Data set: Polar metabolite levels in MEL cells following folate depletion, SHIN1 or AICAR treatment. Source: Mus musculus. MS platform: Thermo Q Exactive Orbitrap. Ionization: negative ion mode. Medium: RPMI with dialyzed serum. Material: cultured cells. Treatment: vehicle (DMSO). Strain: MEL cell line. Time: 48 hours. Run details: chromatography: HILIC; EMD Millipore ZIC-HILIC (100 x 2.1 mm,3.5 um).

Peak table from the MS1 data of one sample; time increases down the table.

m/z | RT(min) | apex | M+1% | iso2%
74.993 | 4.41 | 8.5e4 | - | -
75.019 | 4.41 | 7.6e4 | - | -
267.062 | 4.41 | 7.4e4 | - | -
349.041 | 4.41 | 6.2e4 | - | -
142.996 | 4.44 | 2.5e5 | - | -
268.046 | 4.44 | 9.4e4 | - | -
103.007 | 4.46 | 7.9e5 | - | -
441.052 | 4.46 | 5.1e5 | 12 | -
103.031 | 4.46 | 2.2e5 | - | -
103.009 | 4.46 | 1.8e5 | - | -
71.011 | 4.46 | 1.2e5 | - | -
292.067 | 4.46 | 1.2e5 | - | -
88.040 | 4.46 | 1.2e5 | - | -
399.041 | 4.46 | 1.0e5 | - | -
86.025 | 4.46 | 7.4e4 | - | -
233.030 | 4.46 | 7.0e4 | - | -
113.012 | 4.46 | 6.3e4 | - | -
439.036 | 4.48 | 1.2e5 | - | -
102.993 | 4.48 | 1.1e5 | - | -
186.986 | 4.48 | 9.3e4 | - | -
229.046 | 4.48 | 6.3e4 | - | -
103.007 | 4.51 | 6.2e5 | - | -
178.051 | 4.51 | 3.5e5 | - | -
445.090 | 4.51 | 2.3e5 | - | -
357.074 | 4.51 | 2.2e5 | - | -
75.013 | 4.51 | 2.0e5 | - | -
102.976 | 4.51 | 1.3e5 | - | -
171.077 | 4.51 | 1.3e5 | - | -
75.017 | 4.51 | 1.3e5 | - | -
75.015 | 4.51 | 1.0e5 | - | -
228.996 | 4.51 | 9.9e4 | - | -
247.045 | 4.51 | 9.3e4 | - | -
304.035 | 4.51 | 7.6e4 | - | -
449.037 | 4.53 | 2.5e5 | - | -
224.056 | 4.53 | 1.3e5 | - | -
710.075 | 4.53 | 1.1e5 | - | -
135.056 | 4.53 | 8.2e4 | - | -
141.019 | 4.53 | 6.8e4 | - | -
112.999 | 4.53 | 6.5e4 | - | -
115.003 | 4.55 | 8.8e5 | - | -
135.971 | 4.55 | 2.4e5 | - | -
207.014 | 4.55 | 1.7e5 | - | -
278.023 | 4.55 | 1.5e5 | - | -
154.993 | 4.55 | 8.0e4 | - | -
154.994 | 4.55 | 7.1e4 | - | -
319.077 | 4.55 | 7.1e4 | - | -
128.968 | 4.55 | 6.7e4 | - | -
309.046 | 4.58 | 1.0e5 | - | -
332.030 | 4.58 | 1.0e5 | - | -
112.985 | 4.58 | 1.0e5 | - | -
353.036 | 4.60 | 4.0e5 | - | -
117.014 | 4.60 | 2.2e5 | - | -
380.083 | 4.60 | 2.1e5 | - | -
103.010 | 4.60 | 1.4e5 | - | -
466.083 | 4.60 | 1.4e5 | 42 | -
244.015 | 4.60 | 1.0e5 | - | -
75.011 | 4.62 | 9.2e5 | - | -
75.012 | 4.62 | 4.9e5 | - | -
394.964 | 4.62 | 2.8e5 | - | -
89.020 | 4.62 | 2.6e5 | - | -
254.030 | 4.62 | 2.5e5 | - | -
677.045 | 4.62 | 2.4e5 | - | -
347.023 | 4.62 | 2.4e5 | - | -
381.031 | 4.62 | 1.5e5 | - | -
103.012 | 4.62 | 1.4e5 | - | -
259.093 | 4.62 | 9.0e4 | - | -
444.093 | 4.62 | 8.8e4 | - | -
312.040 | 4.62 | 7.4e4 | - | -
115.999 | 4.65 | 6.9e5 | - | -
237.025 | 4.65 | 5.0e5 | - | -
132.012 | 4.65 | 2.1e5 | - | -
377.033 | 4.65 | 1.3e5 | - | -
139.001 | 4.65 | 1.2e5 | - | -
400.997 | 4.65 | 1.2e5 | - | -
127.015 | 4.65 | 1.1e5 | - | -
338.036 | 4.65 | 1.1e5 | - | -
375.037 | 4.65 | 9.7e4 | - | -
331.011 | 4.67 | 8.5e5 | - | -
210.986 | 4.67 | 6.8e5 | - | -
89.021 | 4.67 | 5.5e5 | - | -
389.016 | 4.67 | 3.9e5 | - | -
308.991 | 4.67 | 3.6e5 | - | -
136.033 | 4.67 | 3.5e5 | - | -
333.027 | 4.67 | 3.4e5 | - | -
288.929 | 4.67 | 3.3e5 | - | -
481.064 | 4.67 | 2.7e5 | - | -
347.042 | 4.67 | 2.0e5 | - | -
446.075 | 4.67 | 2.0e5 | - | -
351.018 | 4.67 | 1.7e5 | - | -
257.028 | 4.67 | 1.6e5 | - | -
281.051 | 4.67 | 1.5e5 | - | -
267.035 | 4.67 | 1.3e5 | - | -
234.007 | 4.67 | 1.0e5 | - | -
305.062 | 4.67 | 9.6e4 | - | -
91.720 | 4.67 | 7.3e4 | - | -
300.986 | 4.70 | 8.2e5 | - | -
433.023 | 4.70 | 7.2e5 | - | -
289.037 | 4.70 | 4.7e5 | - | -
152.980 | 4.70 | 3.5e5 | - | -
418.031 | 4.70 | 3.4e5 | - | -
